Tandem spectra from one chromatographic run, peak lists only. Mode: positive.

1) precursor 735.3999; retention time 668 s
m/z;Relative intensity
87.0474;18.1
267.8061;19.1
322.1578;14.7
474.2440;15.3
474.4951;16.3
487.1088;14.5
495.2574;15.7
545.2867;16.1
622.6789;14.5
638.5223;15.5
641.3433;16.5
643.3333;15.1
645.3314;15.7
687.0380;16.1
687.3748;29.9
688.3673;15.3
710.1757;14.7
721.9844;20.2
732.5287;16.3
732.6148;17.1
733.2175;28.7
735.4012;100.0

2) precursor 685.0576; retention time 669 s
m/z;Relative intensity
124.0606;46.5
157.0885;53.6
343.1750;100.0
380.1946;54.8
409.2222;81.9
438.2285;49.0
467.2427;80.7
474.2406;48.4
496.2617;60.6
496.7633;81.3
506.2741;52.2
518.5881;57.4
560.3121;46.5
605.3507;47.8
605.8256;59.4
612.3260;87.1
641.3642;81.9
642.2144;64.5
650.2287;47.1
651.3342;51.0
670.8678;47.8
679.3695;48.4

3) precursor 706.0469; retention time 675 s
m/z;Relative intensity
124.0689;7.6
133.0683;7.5
249.0601;7.3
389.1956;15.3
391.8562;9.0
438.7321;9.0
447.2281;7.9
463.9258;7.7
467.2419;9.3
467.7437;10.8
492.5916;7.4
493.5943;10.0
493.9184;7.9
496.2525;14.7
571.6575;7.9
579.9282;7.9
698.6689;8.0
702.6246;18.3
703.0103;8.0
703.3535;8.2
703.6274;8.4
706.0520;100.0

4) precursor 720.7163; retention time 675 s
m/z;Relative intensity
156.0612;8.3
194.9784;8.4
311.9454;10.5
344.1842;9.1
352.1810;10.7
371.6850;8.3
380.1916;22.1
385.6989;9.7
390.1967;10.3
397.8521;8.8
438.2389;20.4
439.2256;10.1
474.5699;8.6
513.5939;8.7
518.2507;9.7
525.7599;9.3
554.7883;10.0
590.6579;9.5
662.3584;11.9
709.5562;9.9
718.3773;11.9
720.7197;100.0

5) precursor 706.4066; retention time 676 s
m/z;Relative intensity
157.0810;5.6
186.0993;5.6
197.0912;4.5
233.1526;4.5
313.1685;4.4
380.2040;4.8
389.2107;7.8
390.2120;4.8
438.7417;6.2
467.2538;5.8
473.9283;4.7
474.2633;6.5
495.2744;5.8
496.2645;5.4
497.2810;6.1
505.2854;5.2
554.3019;4.7
632.8531;5.4
642.3598;4.4
700.3990;5.2
703.6341;5.3
706.4070;100.0

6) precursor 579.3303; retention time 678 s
m/z;Relative intensity
183.0928;11.7
199.0515;12.4
221.7832;12.6
222.1119;14.0
240.0739;12.4
255.0407;13.5
271.0211;13.5
281.0651;11.3
283.1211;15.6
295.0003;12.6
299.1839;11.5
305.1932;13.1
306.9216;13.5
327.2124;17.2
371.1377;13.8
373.2239;21.7
374.2280;14.0
379.2313;12.0
405.2033;11.7
444.1305;12.2
577.3552;12.6
579.3224;100.0

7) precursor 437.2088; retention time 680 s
m/z;Relative intensity
101.0537;10.6
147.1247;10.8
159.0896;11.5
161.1422;11.7
163.0029;24.7
175.0444;10.4
181.0123;10.2
207.1041;11.2
215.0871;11.9
239.1666;9.7
253.0401;13.0
253.2014;11.3
298.9771;12.1
300.1366;10.4
321.0959;11.7
325.2244;12.8
327.2391;13.7
345.1591;11.2
375.0299;11.9
389.1742;9.7
435.3435;15.2
437.2137;100.0

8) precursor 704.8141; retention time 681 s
m/z;Relative intensity
117.0896;62.8
141.0746;51.6
175.1301;77.6
186.1181;100.0
197.1120;53.2
313.1929;95.7
409.2513;97.3
448.2836;69.1
467.2993;86.2
467.7939;77.6
496.3145;57.4
512.6838;52.1
525.3350;55.3
563.3629;76.6
583.3804;56.4
612.4144;69.1
679.4518;60.7
699.4645;51.6
700.4538;53.2
701.4684;50.0
702.4644;55.8
702.7108;66.5

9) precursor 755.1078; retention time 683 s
m/z;Relative intensity
228.7899;18.2
247.8021;18.5
267.8234;19.3
409.7369;19.0
429.7316;17.5
438.7285;17.0
445.2457;18.0
449.9117;21.5
493.2841;17.2
499.7821;17.5
503.9548;17.2
512.9597;17.5
531.9736;18.2
552.6190;23.8
554.8127;31.0
706.0679;31.2
706.4083;17.2
706.7387;28.2
727.5812;18.0
749.3882;19.8
753.4362;30.2
755.1045;100.0

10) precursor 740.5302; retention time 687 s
m/z;Relative intensity
87.0484;9.7
157.1034;9.3
186.1366;9.8
233.1710;9.7
244.1775;9.8
313.2166;10.3
335.2131;9.8
407.1877;9.1
427.8990;9.6
431.2843;10.8
435.9928;9.4
438.7950;9.6
487.3276;11.4
510.1141;9.1
513.0142;10.7
525.3608;10.3
541.3753;11.1
583.4050;13.6
625.0086;10.0
665.4606;12.2
739.0298;9.8
740.5241;100.0

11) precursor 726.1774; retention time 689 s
m/z;Relative intensity
175.1385;14.9
230.1449;15.1
380.2616;18.2
390.2644;14.3
424.7935;15.5
436.2893;18.8
438.2888;14.7
439.7925;15.7
447.2830;14.7
496.3338;24.3
516.2715;15.1
525.3510;15.5
642.4426;23.3
670.4663;21.3
685.1751;15.1
688.9529;14.5
707.1675;15.7
713.7485;18.8
718.9041;14.9
724.0238;15.7
724.2755;14.3
726.1754;100.0

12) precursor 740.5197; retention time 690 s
m/z;Relative intensity
133.0898;9.2
147.1021;9.2
217.1310;9.7
256.0825;10.7
302.2138;9.3
331.2200;10.4
388.9225;9.7
409.2782;13.1
466.2988;11.2
467.8328;11.2
473.9755;9.6
547.3736;10.8
561.7076;9.6
584.7186;9.6
605.4149;9.3
613.4239;16.1
669.4423;9.9
702.4862;9.6
738.2849;11.5
738.9014;11.9
739.0090;9.3
740.5209;100.0

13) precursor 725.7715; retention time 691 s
m/z;Relative intensity
99.0713;12.7
118.0936;10.7
184.9626;7.9
233.1574;8.5
273.1616;10.7
380.7247;9.4
438.2501;11.5
438.7571;7.9
447.2552;8.0
455.2664;8.9
467.7769;8.7
505.2950;8.2
545.3422;9.6
563.3230;9.0
613.3605;10.4
699.4262;8.1
706.9204;8.2
723.8250;9.7
723.9319;9.5
724.1652;8.9
724.2448;12.5
725.7731;100.0

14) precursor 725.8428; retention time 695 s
m/z;Relative intensity
133.0899;3.0
186.1284;4.5
308.1176;3.4
313.2038;3.5
351.2304;5.0
380.2542;4.2
380.7473;3.6
409.2702;6.6
437.2810;3.8
438.8045;4.2
447.3040;3.0
467.3210;4.5
496.3436;7.3
525.3637;4.3
552.0630;3.0
563.3852;3.0
670.4874;3.3
701.2702;3.3
710.0839;4.5
723.9962;3.5
724.2512;4.4
725.8425;100.0

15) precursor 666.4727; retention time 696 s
m/z;Relative intensity
168.1119;33.6
180.0523;31.4
187.7785;31.4
313.6971;31.8
352.2382;33.6
377.9303;30.0
380.2464;31.4
416.2698;35.4
429.9474;30.0
438.2939;31.8
446.2976;34.5
460.3087;31.4
467.3264;50.0
473.9802;35.4
496.3303;33.6
496.8285;31.8
513.3492;30.4
529.8522;33.2
570.0499;31.4
574.3943;35.9
663.0546;30.4
666.4710;100.0

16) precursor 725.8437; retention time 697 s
m/z;Relative intensity
102.1035;3.3
278.9417;2.8
351.2311;4.0
371.2643;3.1
380.2545;7.2
389.2540;3.2
438.2924;9.4
447.3017;3.9
467.3861;3.0
496.8383;3.4
505.3390;3.2
525.3547;2.9
525.8605;3.1
554.8769;4.5
556.9034;2.8
583.4084;3.0
584.3906;2.9
612.4230;2.9
679.4658;3.1
710.1054;3.0
724.0238;3.6
725.8412;100.0

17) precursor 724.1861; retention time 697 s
m/z;Relative intensity
117.0939;50.5
215.1468;45.1
306.2119;44.0
342.2231;43.5
389.2580;57.6
409.2769;42.9
419.7816;50.5
438.7936;71.7
447.3105;73.9
496.3401;100.0
496.8344;81.0
505.3420;42.9
507.3481;57.1
524.3755;42.4
564.3896;42.9
583.4051;42.4
621.4190;54.9
679.4668;58.2
707.4644;47.3
707.7288;66.8
721.5046;52.2
722.1052;42.4

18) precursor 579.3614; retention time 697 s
m/z;Relative intensity
90.9782;8.6
185.0643;7.5
198.7911;9.0
201.1469;8.6
205.0850;7.9
213.0177;7.9
237.0052;10.0
237.1001;7.6
255.0648;15.0
255.1040;8.0
284.1721;9.2
291.0088;8.5
327.2269;12.5
328.2343;7.9
355.0645;9.9
426.1431;10.3
444.2442;7.7
465.2997;7.6
503.4123;8.2
511.3200;8.6
577.3798;8.3
579.3618;100.0

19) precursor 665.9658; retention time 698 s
m/z;Relative intensity
199.1484;34.8
215.1526;31.9
237.1613;35.8
255.1040;34.8
274.1812;32.8
323.0372;46.4
389.2700;31.9
409.7937;32.8
438.2900;35.3
466.8275;31.9
469.3177;35.8
494.3323;36.2
497.3424;48.8
513.0296;37.7
540.8638;32.8
583.3951;37.7
584.3972;44.4
613.4282;49.3
618.9663;67.2
663.2545;35.3
664.4479;38.6
665.9680;100.0

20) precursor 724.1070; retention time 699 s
m/z;Relative intensity
108.0761;46.3
157.0887;60.2
186.1073;46.8
302.1780;83.1
380.2013;59.7
389.2050;63.2
409.2256;68.2
409.7267;71.6
438.2450;45.8
439.2490;67.7
447.2452;84.1
467.2714;100.0
467.7539;55.2
496.2875;77.1
524.2886;45.3
525.3120;45.3
554.3157;87.1
612.8548;59.7
621.3403;46.3
686.0606;44.3
706.9291;44.8
721.7915;54.2

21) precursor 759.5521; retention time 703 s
m/z;Relative intensity
177.1350;42.2
215.1557;45.7
331.2225;57.8
377.2611;46.2
416.2856;43.3
447.3107;45.7
456.3467;41.6
459.3328;38.7
474.3487;39.3
506.3701;39.9
519.0322;42.8
525.3694;49.1
537.6981;41.0
554.6320;41.6
577.4086;44.5
692.4841;42.2
718.0087;43.3
725.8605;39.9
728.5088;68.8
728.8361;41.0
756.6174;39.9
759.5480;100.0

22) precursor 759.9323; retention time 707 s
m/z;Relative intensity
97.0383;15.5
157.1206;14.9
226.9810;14.9
419.0699;16.9
438.3356;15.1
452.3615;15.3
467.8512;26.7
470.3550;15.5
496.9080;16.5
531.3925;15.7
554.4245;15.5
583.4549;27.7
605.4647;14.9
612.9476;14.9
612.9821;15.1
707.5486;15.5
724.5557;16.1
729.5447;16.5
743.5797;16.7
743.7912;15.7
758.0971;15.1
759.9342;100.0

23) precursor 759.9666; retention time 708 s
m/z;Relative intensity
119.0887;12.7
179.1441;11.5
255.1860;15.0
306.2358;12.0
313.2421;16.7
322.2574;18.2
351.2678;12.2
371.2935;12.4
402.8357;14.2
409.4384;12.2
459.6929;12.2
460.3666;12.0
466.3622;11.7
496.4054;24.4
509.4216;12.0
547.4481;15.7
571.4615;13.5
585.0000;12.9
605.4972;13.9
744.3457;12.0
747.7722;12.4
759.9703;100.0

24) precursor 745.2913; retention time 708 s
m/z;Relative intensity
168.1295;8.3
186.1536;10.2
216.1802;9.0
236.0709;9.5
339.2478;9.4
380.3058;8.9
409.3274;12.6
414.0453;11.1
443.8600;8.6
447.3694;14.2
467.3745;11.9
476.3716;8.4
496.4055;12.0
512.7656;8.2
583.4777;12.6
696.6448;10.5
707.2848;8.6
725.5995;9.6
737.6149;10.6
741.5400;11.0
743.5920;13.6
745.2905;100.0

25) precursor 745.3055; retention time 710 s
m/z;Relative intensity
133.1120;6.2
186.1536;9.4
273.2296;9.0
306.2576;5.9
313.2590;6.4
351.2837;5.6
357.3013;7.2
380.3052;7.5
397.6510;5.8
438.3474;8.4
447.3748;7.0
448.3699;6.7
449.6991;6.2
467.3806;6.7
467.8872;5.8
492.7232;6.2
533.1122;6.1
583.4877;5.8
730.7988;6.4
739.6124;6.4
743.6040;6.7
745.3004;100.0

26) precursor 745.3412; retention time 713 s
m/z;Relative intensity
117.1171;10.8
186.1638;8.2
206.1816;7.8
215.1906;11.7
313.2725;6.0
351.3025;6.6
371.3271;6.3
380.3326;7.1
380.8343;7.4
389.3320;9.8
447.3902;7.1
467.4107;7.8
496.4442;13.7
525.4719;5.7
526.4705;7.5
554.5001;12.3
563.5096;10.7
621.5638;7.0
642.0919;6.1
670.6035;6.8
743.6639;6.8
745.3425;100.0

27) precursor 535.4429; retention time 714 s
m/z;Relative intensity
140.0970;16.6
173.9654;8.3
183.1030;11.3
187.1471;8.7
190.9907;9.8
193.0293;7.8
243.1779;10.0
256.3131;9.4
259.1442;8.0
301.1981;8.7
302.2860;8.6
303.2581;8.3
315.1721;8.0
331.1467;7.8
343.2965;9.8
393.3234;8.3
477.3985;8.1
491.4225;10.9
495.7688;7.8
533.3708;8.4
533.4503;8.7
535.4399;100.0

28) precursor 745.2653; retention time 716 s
m/z;Relative intensity
117.1042;5.0
233.1987;3.9
323.2440;3.4
380.2862;3.4
389.2925;3.7
408.2979;4.0
409.3194;4.6
410.3192;4.5
438.3366;5.3
438.8365;3.7
496.3871;5.3
496.8910;7.4
525.9091;5.3
545.4299;5.2
547.4280;4.7
554.9268;5.7
564.4666;4.1
582.9608;3.5
612.4783;4.8
710.4188;3.6
711.8130;3.4
745.2631;100.0

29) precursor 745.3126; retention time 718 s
m/z;Relative intensity
255.2070;2.9
291.2693;3.8
330.7467;2.9
357.9759;3.5
377.6562;3.6
380.3175;4.3
389.3247;2.8
406.6714;3.0
409.3429;7.6
409.8393;4.5
447.3767;3.8
467.3929;7.7
486.3918;3.1
496.4167;6.2
525.4420;2.9
525.9515;4.9
554.4669;4.8
554.9773;3.6
642.0502;2.9
680.5888;3.2
706.9249;3.1
745.3133;100.0

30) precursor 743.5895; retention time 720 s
m/z;Relative intensity
157.1250;65.6
175.1506;74.9
195.0141;79.2
342.2544;70.6
389.2853;66.9
409.2949;69.9
438.3236;79.2
438.8250;50.9
447.3332;54.0
467.3476;100.0
474.2014;50.9
481.8493;46.6
505.3755;61.3
525.3935;73.6
545.4094;53.4
554.4241;65.0
610.3347;52.8
679.5341;51.5
690.5471;46.6
713.5387;47.9
729.0864;58.9
739.8146;49.1

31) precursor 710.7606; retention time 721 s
m/z;Relative intensity
145.1180;32.3
157.1111;27.3
322.2227;33.3
364.8994;26.6
389.2762;26.6
400.2747;31.2
409.9617;37.6
443.8291;26.6
447.3175;30.5
467.3372;42.9
467.8352;35.4
478.6534;27.6
525.3931;26.9
525.8673;26.6
554.3981;40.8
571.4104;26.6
576.4062;27.3
693.0312;28.0
700.0092;37.9
707.5015;30.5
709.1837;27.6
710.7635;100.0

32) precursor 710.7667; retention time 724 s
m/z;Relative intensity
117.0966;31.6
186.1350;19.1
267.2029;21.3
321.2201;21.1
322.2240;18.4
327.2461;19.4
351.9097;24.0
371.2596;32.6
389.2744;21.1
396.9425;19.6
435.2994;20.3
467.3532;21.1
474.6624;20.1
490.3607;18.4
496.8627;30.4
505.3589;33.8
525.3733;25.5
527.3685;18.1
545.3929;30.4
681.6599;19.4
707.7126;21.8
710.7693;100.0

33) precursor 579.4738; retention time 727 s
m/z;Relative intensity
91.0037;14.5
118.1108;11.6
158.9983;13.7
193.0473;21.4
197.1600;13.3
205.1338;13.3
221.0526;14.1
237.0315;12.9
265.1003;12.0
283.1496;10.6
327.3000;34.4
328.3026;13.3
355.1342;12.5
373.3129;19.3
374.3568;12.2
381.2119;13.1
443.3053;12.9
445.4049;12.9
468.3551;11.0
528.3923;11.0
533.4496;12.9
579.4748;100.0

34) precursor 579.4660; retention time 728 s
m/z;Relative intensity
111.0661;12.8
123.1382;10.5
135.0255;13.4
155.0941;9.9
157.0239;10.3
164.0999;10.1
173.9101;15.8
181.0960;9.9
309.1884;11.6
315.2093;13.8
327.2961;28.8
328.2974;18.2
329.3024;13.0
332.2058;11.4
341.1541;11.0
369.0523;11.0
373.3103;11.6
397.1232;10.5
401.3499;12.4
418.1916;9.9
445.1575;10.1
579.4680;100.0

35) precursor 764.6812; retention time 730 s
m/z;Relative intensity
117.0126;10.2
165.1280;11.0
175.1726;14.9
186.1636;16.5
244.2107;10.3
267.0341;9.9
323.1085;11.3
371.3180;16.9
389.3333;12.2
416.0074;12.9
447.3740;14.3
496.9348;13.3
554.4911;9.9
621.5732;12.1
710.0162;10.3
725.6390;12.0
728.6412;10.5
733.1562;10.6
747.8807;12.1
749.9174;12.0
763.0214;10.5
764.6846;100.0

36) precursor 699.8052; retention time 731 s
m/z;Relative intensity
94.0783;16.2
146.1118;16.9
186.1513;16.2
197.1542;16.4
278.7192;16.9
294.9723;20.0
380.8017;16.9
436.0043;18.5
447.3421;21.4
458.3590;24.6
525.4016;16.9
583.0379;16.9
595.1927;19.1
599.4783;17.1
613.5198;17.5
621.4955;25.5
685.5627;18.5
696.3024;17.3
696.7948;28.9
697.2762;18.0
697.3602;16.6
699.8043;100.0

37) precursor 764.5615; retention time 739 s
m/z;Relative intensity
108.0858;3.7
298.1870;4.0
380.2689;7.1
380.7693;4.5
438.3057;9.3
496.3456;4.4
496.8576;5.1
506.3629;4.5
554.3951;4.5
563.4196;3.8
566.7224;3.6
570.7332;4.0
604.4305;3.6
699.0048;3.8
710.4991;3.7
728.0422;4.4
729.0358;5.4
738.7316;3.8
738.8721;3.7
749.0116;3.7
759.5962;3.9
764.5588;100.0

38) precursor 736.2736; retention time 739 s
m/z;Relative intensity
117.0955;24.2
118.1023;21.3
137.1124;18.3
157.1142;17.7
273.2060;17.9
357.9174;18.1
364.9660;17.4
431.7895;19.5
438.8131;21.3
503.3482;25.1
525.3762;22.9
555.4024;17.2
583.4158;32.1
586.4266;18.6
642.4656;23.8
671.4857;18.6
679.4882;17.2
683.6794;18.8
700.5052;24.9
729.5639;26.9
732.7892;19.2
736.2769;100.0

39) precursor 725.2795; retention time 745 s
m/z;Relative intensity
165.0894;23.0
243.1646;28.8
264.1940;22.4
285.1883;22.4
351.2454;28.8
398.7846;25.5
400.2871;23.0
426.3683;23.3
438.3126;23.3
438.8140;33.9
467.3378;49.7
537.3810;22.7
554.9000;40.0
603.4368;27.9
641.9786;25.8
645.8809;24.2
678.4857;26.1
699.5226;26.4
700.0062;28.8
721.7704;39.4
722.2883;59.4
725.2805;100.0

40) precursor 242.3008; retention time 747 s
m/z;Relative intensity
54.8989;12.4
92.0039;10.8
95.0919;15.0
100.1183;10.6
115.0201;8.8
129.1606;11.4
130.1657;9.2
132.9704;9.6
142.0735;12.1
142.1682;100.0
143.1720;10.4
156.0869;10.4
157.1119;10.8
168.1358;9.0
170.1655;10.8
184.2205;26.7
186.2325;21.6
187.2372;11.2
198.2362;10.8
211.1291;9.6
225.1534;12.4
242.3004;79.1

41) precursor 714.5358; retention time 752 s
m/z;Relative intensity
186.1405;21.9
248.8435;12.8
316.2088;13.1
317.2383;14.0
331.2342;21.7
373.2661;15.6
374.2715;12.6
387.2842;12.6
389.2672;15.0
410.3111;20.8
482.3503;12.6
583.4328;12.6
612.4665;13.1
671.1790;15.1
699.7612;13.6
710.5219;12.9
711.0129;16.5
711.4863;14.0
711.5583;24.0
712.4921;15.8
712.9233;22.7
714.5358;100.0

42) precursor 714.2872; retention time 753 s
m/z;Relative intensity
99.0932;17.1
172.1212;22.1
175.1454;29.4
182.1427;19.4
233.1933;17.3
380.2760;21.7
395.9542;20.0
438.3192;25.5
438.8187;21.1
467.3495;35.9
474.3703;18.4
488.3754;20.7
496.3643;23.2
500.3761;17.3
554.0671;18.2
562.0743;28.4
583.4430;30.9
612.9733;20.0
667.1942;19.0
711.0205;21.1
711.4899;29.6
714.2874;100.0

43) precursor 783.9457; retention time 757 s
m/z;Relative intensity
273.2081;8.7
313.2283;8.1
352.3277;9.7
374.2763;8.9
380.8004;9.2
393.6825;12.2
409.3036;11.5
437.3067;8.9
438.3199;9.0
447.3323;23.1
467.3485;17.7
489.3689;9.5
496.3720;12.9
525.3922;12.9
554.4138;10.9
583.4391;10.8
621.4775;9.5
635.7977;11.1
641.9935;9.2
718.0361;8.5
722.5392;9.8
783.9410;100.0

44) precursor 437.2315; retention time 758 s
m/z;Relative intensity
115.9757;10.7
122.0808;14.1
132.0582;11.9
135.0181;9.5
142.1641;9.9
153.9471;10.7
163.0096;21.4
177.0293;10.1
180.8882;10.7
181.0700;10.4
254.1742;10.4
287.1566;9.7
296.1310;9.9
298.9929;9.9
299.0719;10.6
299.1544;9.7
303.1504;9.7
304.9312;12.7
325.2478;11.4
326.2429;10.2
418.4368;9.7
437.2337;100.0

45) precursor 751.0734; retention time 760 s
m/z;Relative intensity
206.1566;60.4
233.1899;58.8
267.1975;56.5
311.7268;64.2
327.9164;60.4
380.2779;54.2
386.2816;57.3
409.8111;68.7
436.0017;54.2
454.3181;59.6
454.6722;72.6
493.3876;55.8
496.3851;61.8
658.5046;57.3
670.5308;66.4
711.3190;56.5
714.5345;74.1
717.5733;59.6
737.5530;59.6
737.6556;61.1
747.3154;61.8
751.0807;100.0

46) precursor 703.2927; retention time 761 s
m/z;Relative intensity
243.1869;23.6
397.3134;25.8
428.0580;23.9
435.6680;35.3
438.8331;23.1
458.3508;30.6
479.7003;24.2
525.4262;29.4
525.9202;30.0
538.2650;21.9
583.4501;46.4
623.1376;27.2
643.0153;24.4
672.5298;34.2
688.7844;28.9
699.5597;27.2
699.7926;45.6
700.0409;32.2
700.7476;24.4
700.9370;21.9
701.0332;24.4
703.2954;100.0

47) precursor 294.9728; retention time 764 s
m/z;Relative intensity
78.9455;11.6
107.0946;13.8
111.0623;14.4
115.9771;100.0
117.9718;48.9
118.9828;14.0
119.9683;23.8
133.9915;30.5
134.9902;10.3
152.1086;11.0
157.0869;10.7
158.9783;13.0
161.0434;11.4
161.0837;11.2
172.1099;18.0
178.1142;12.4
179.1319;11.4
183.1238;10.2
199.1496;11.7
211.9690;18.2
229.9828;11.0
248.0401;16.6

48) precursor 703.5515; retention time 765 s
m/z;Relative intensity
175.1524;19.0
208.1453;15.3
267.2047;15.1
351.7836;15.3
371.9461;18.8
377.9591;14.6
435.6801;15.9
467.8721;19.5
476.0670;15.5
525.3979;19.0
548.9258;15.5
554.4301;17.4
597.4585;15.1
667.5082;14.4
688.5389;23.6
688.7697;15.9
689.3067;14.6
700.0394;21.3
701.3486;23.4
701.5486;17.6
701.9489;14.6
703.5548;100.0

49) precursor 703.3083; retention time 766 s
m/z;Relative intensity
157.1227;18.7
158.9823;19.2
252.9975;18.9
380.7881;22.0
389.2961;20.3
416.6655;20.0
430.6514;19.2
440.3386;18.1
503.3880;18.5
505.3974;24.2
526.1561;18.5
548.0026;18.7
583.4710;25.1
642.0237;25.6
694.8185;19.2
699.7907;25.3
700.0417;30.2
700.3029;29.5
700.5685;31.3
701.1475;20.5
701.3411;19.4
703.3049;100.0

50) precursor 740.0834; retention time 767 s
m/z;Relative intensity
87.0710;15.2
186.1429;15.4
267.8827;17.7
342.2549;15.6
349.1990;16.3
368.2538;15.8
397.3075;19.3
429.3281;22.2
466.3557;15.2
467.3652;19.8
487.8756;15.2
488.1962;15.2
496.8915;21.8
516.3973;23.7
525.9144;24.1
554.4408;16.7
583.4637;17.5
612.5031;23.7
641.9968;15.4
680.5237;17.5
734.2029;15.8
740.0799;100.0

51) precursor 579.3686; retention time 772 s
m/z;Relative intensity
97.0717;13.2
119.0802;10.4
145.1020;11.7
169.0608;13.9
231.0710;11.5
232.0874;10.4
241.0520;9.7
251.0330;10.4
288.1495;10.1
327.2363;19.2
327.2771;9.9
328.2365;15.0
343.2261;9.9
357.1948;11.7
358.2175;13.2
373.2412;20.1
398.0632;10.6
407.1777;11.7
442.3396;10.6
534.3096;10.3
576.4437;12.8
579.3664;100.0

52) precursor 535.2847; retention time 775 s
m/z;Relative intensity
107.9568;10.7
140.0605;9.6
162.9918;13.4
178.8883;11.5
201.1484;10.7
210.0120;10.0
231.0631;12.4
255.0491;10.0
264.9628;10.7
265.0081;13.3
301.0268;12.4
303.9933;9.6
315.1606;10.7
342.8090;12.9
354.9425;10.5
431.9967;9.8
463.1803;11.2
467.0085;10.5
471.2711;10.7
488.3611;10.0
532.3605;10.3
535.2836;100.0

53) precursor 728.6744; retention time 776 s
m/z;Relative intensity
87.0415;22.5
157.0920;19.4
247.8077;19.4
264.1497;19.7
335.7109;23.0
401.1476;18.0
409.2195;18.5
430.2513;18.9
438.7496;20.9
467.2552;43.9
487.2938;19.2
506.2881;20.4
525.8153;28.5
541.3090;20.4
583.3511;22.1
685.3699;18.2
721.3607;18.2
724.7067;19.2
725.0814;19.9
725.4253;28.8
725.6608;30.0
728.6758;100.0

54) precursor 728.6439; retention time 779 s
m/z;Relative intensity
264.1339;11.5
282.8091;12.6
302.1602;11.7
380.1931;13.0
438.2296;20.6
496.2472;12.9
496.7920;11.4
514.2575;12.0
525.2908;18.7
547.7744;12.4
554.2984;15.0
564.6367;11.5
567.2897;11.4
590.6534;11.5
621.3515;15.6
692.6425;11.5
714.1138;12.1
714.8895;12.7
725.1354;20.6
725.3812;17.0
726.4103;14.7
728.6466;100.0

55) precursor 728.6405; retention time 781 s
m/z;Relative intensity
190.0917;31.0
229.9295;29.8
357.8549;31.4
408.2122;32.7
435.2240;30.7
438.2209;53.2
458.7310;31.4
467.2407;69.0
467.7530;72.6
513.6006;33.9
525.7740;31.0
537.9384;30.2
609.3166;36.3
677.0784;31.0
691.8767;41.9
712.0653;30.2
714.6407;34.3
715.3844;32.3
722.9807;29.8
725.0881;45.1
726.7904;32.7
728.6365;100.0

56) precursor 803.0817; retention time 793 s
m/z;Relative intensity
208.0985;19.1
256.9813;23.0
327.9912;20.1
351.6627;22.7
409.1967;36.3
437.2108;24.6
438.2213;27.8
473.8933;26.5
473.9236;20.7
496.7458;21.4
496.7813;20.1
555.3433;25.6
568.6316;23.0
569.6179;22.3
582.2784;25.3
612.3024;19.4
641.3298;24.0
727.3731;21.4
729.3772;19.4
765.3729;27.8
797.7409;22.7
803.0859;100.0

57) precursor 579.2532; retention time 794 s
m/z;Relative intensity
90.9596;13.9
120.9714;16.2
144.0130;13.5
155.9859;10.4
162.9716;11.6
172.9871;13.7
220.9689;11.8
234.9891;10.6
248.9646;11.9
273.0590;11.6
300.0339;10.8
308.9724;11.4
327.1743;22.0
353.1404;10.2
373.1733;21.2
373.2231;10.6
422.0289;10.4
458.0053;11.2
511.1901;12.5
535.1858;11.4
577.2049;10.8
579.2559;100.0

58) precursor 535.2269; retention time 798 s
m/z;Relative intensity
120.8315;10.5
123.0220;11.7
185.9556;9.9
191.9915;13.5
213.8546;13.5
217.0026;13.3
236.9330;10.5
254.0536;11.7
255.0176;11.9
271.0705;12.9
273.0935;16.3
289.8155;10.7
301.1568;10.3
305.0580;14.1
327.0141;11.3
430.1948;11.7
445.1690;12.1
489.2782;11.3
495.7495;11.1
532.2923;10.7
533.3293;13.1
535.2255;100.0

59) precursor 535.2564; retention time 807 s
m/z;Relative intensity
90.9654;13.6
158.9409;11.6
196.0427;10.5
204.9478;11.2
227.9826;11.2
233.9489;11.4
239.0325;12.0
286.9433;16.9
315.0951;12.4
325.1779;11.4
332.0594;12.6
343.1855;11.8
373.1967;11.8
417.3148;10.9
431.7681;12.4
433.0413;12.0
442.7246;11.4
445.3132;11.2
460.7684;11.8
470.2336;11.4
494.3065;12.6
535.2559;100.0

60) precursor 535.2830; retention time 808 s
m/z;Relative intensity
90.9565;12.6
111.0287;9.7
178.9783;8.6
231.0776;10.0
233.0566;12.1
246.2806;11.6
247.0736;8.6
252.9544;8.7
269.0582;10.0
315.1245;9.9
326.9885;8.9
331.1281;9.0
342.2049;9.7
379.1483;8.4
386.2491;10.2
409.1473;8.1
422.2224;11.1
478.1912;8.9
490.2948;9.9
491.2019;8.2
532.4098;11.0
535.2833;100.0

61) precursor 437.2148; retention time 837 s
m/z;Relative intensity
115.0948;14.2
117.9726;14.6
119.0200;15.0
135.0091;12.2
140.0681;12.0
142.9509;12.9
142.9889;11.3
154.1380;11.3
163.0005;15.2
187.0034;13.9
233.1022;14.2
257.1418;12.0
301.1877;20.7
325.2238;11.5
327.2408;21.6
332.1432;13.5
371.2858;13.1
375.1263;12.9
435.2618;12.6
435.2992;15.7
435.3441;19.4
437.2141;100.0

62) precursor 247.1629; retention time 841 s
m/z;Relative intensity
83.0582;1.7
107.0578;15.1
124.0848;100.0
125.0875;10.0
148.0844;30.8
149.0885;5.5
165.1107;11.6
189.1094;3.8
191.1353;1.1
230.1393;1.2

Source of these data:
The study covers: Staphylococcus aureus, Staphylococcus haemolyticus, Acinetobacter pittii, Pantoea conspicua
Mass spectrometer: maXis
Study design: Bacterial isolates from the International Space Station were extracted with 50% methanol and profiled by C18 LC-MS/MS in positive mode. The study pairs metabolomic data with metagenomes of each isolate. Runs include isolate samples, solvent and resuspension buffer blanks.
Preparation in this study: 50% MeOH extraction of bacterial isolates; C18 reversed-phase UHPLC, Bruker maXis Impact QTOF, positive mode LC-MS/MS, 5 uL injection.
Extract: 50% methanol
Material: bacterial isolate extract
Method: C18 reversed phase, positive mode, maXis Impact
Dataset: Metabolome vs Metagenome Project
